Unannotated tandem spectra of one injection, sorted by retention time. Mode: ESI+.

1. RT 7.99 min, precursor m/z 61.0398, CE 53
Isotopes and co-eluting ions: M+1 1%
61.0401 100

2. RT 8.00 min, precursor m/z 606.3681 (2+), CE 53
87.0444 49
89.0599 100
91.0545 12
95.0492 10
111.0445 18
133.0864 18
137.0606 9
233.9701 9
589.3418 40
589.8463 15
597.8574 72
598.3636 53
606.3739 50
916.9272 8

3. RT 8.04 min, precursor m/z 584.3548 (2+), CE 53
81.0337 16
87.0443 17
89.0600 53
95.0494 9
98.9845 100
111.0443 16
133.0864 13
155.0103 17
342.3091 13
566.3198 18
567.3306 26
567.8330 12
575.8447 50
576.3446 33

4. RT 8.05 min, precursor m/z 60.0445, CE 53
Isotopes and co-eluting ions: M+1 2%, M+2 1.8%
60.0449 100
60.0812 10

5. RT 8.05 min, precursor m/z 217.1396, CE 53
57.0525 5
85.0287 15
85.0747 24
98.0780 12
100.0935 8
101.0696 18
111.0814 85
114.0730 8
128.1080 10
129.1050 100
140.0796 6
170.1318 7
176.1141 5
217.1407 37

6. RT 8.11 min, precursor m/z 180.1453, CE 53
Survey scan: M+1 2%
56.9427 17
59.0681 4
60.0578 12
72.9374 16
74.0869 25
76.0385 4
77.0783 7
92.1105 100
113.9641 9
131.9746 7
133.1372 27
139.1196 5
163.1193 5
180.1461 67

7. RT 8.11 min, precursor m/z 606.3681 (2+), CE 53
87.0443 27
89.0600 78
91.9520 12
95.0494 10
99.0445 8
111.0442 11
133.0862 17
589.3434 27
589.8463 41
590.3437 14
597.8588 56
598.3590 100
598.8617 41
606.3711 22

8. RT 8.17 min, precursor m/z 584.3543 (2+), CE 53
81.0339 16
87.0443 33
89.0599 100
91.9518 32
95.0496 15
98.9846 20
111.0444 30
133.0864 18
137.0606 15
567.3370 20
567.8314 28
575.8420 44
576.3475 60
584.3569 17

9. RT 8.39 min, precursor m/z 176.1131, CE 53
57.0525 5
83.0586 1
85.0746 8
98.0780 13
100.0937 7
101.0696 18
110.0738 1
111.0814 67
114.0731 2
127.0895 1
129.1050 100
140.0795 1
176.1140 3

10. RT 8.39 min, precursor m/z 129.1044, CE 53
55.0368 4
57.0525 12
70.0556 2
83.0588 4
86.0505 1
86.0635 1
98.0780 22
100.0936 10
101.0696 40
110.0737 3
111.0653 14
111.0814 76
127.0893 2
129.1050 100

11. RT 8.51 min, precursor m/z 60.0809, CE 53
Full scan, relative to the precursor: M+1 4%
60.0449 63
60.0813 100

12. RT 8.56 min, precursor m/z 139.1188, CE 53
74.0869 2
92.1105 100
139.1194 3

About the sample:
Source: Rattus norvegicus
Mass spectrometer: Thermo Q Exactive Orbitrap
This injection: treatment: vehicle (saline); health: control (group housed); time: 3 weeks treatment; material: serum; group: Control
Title: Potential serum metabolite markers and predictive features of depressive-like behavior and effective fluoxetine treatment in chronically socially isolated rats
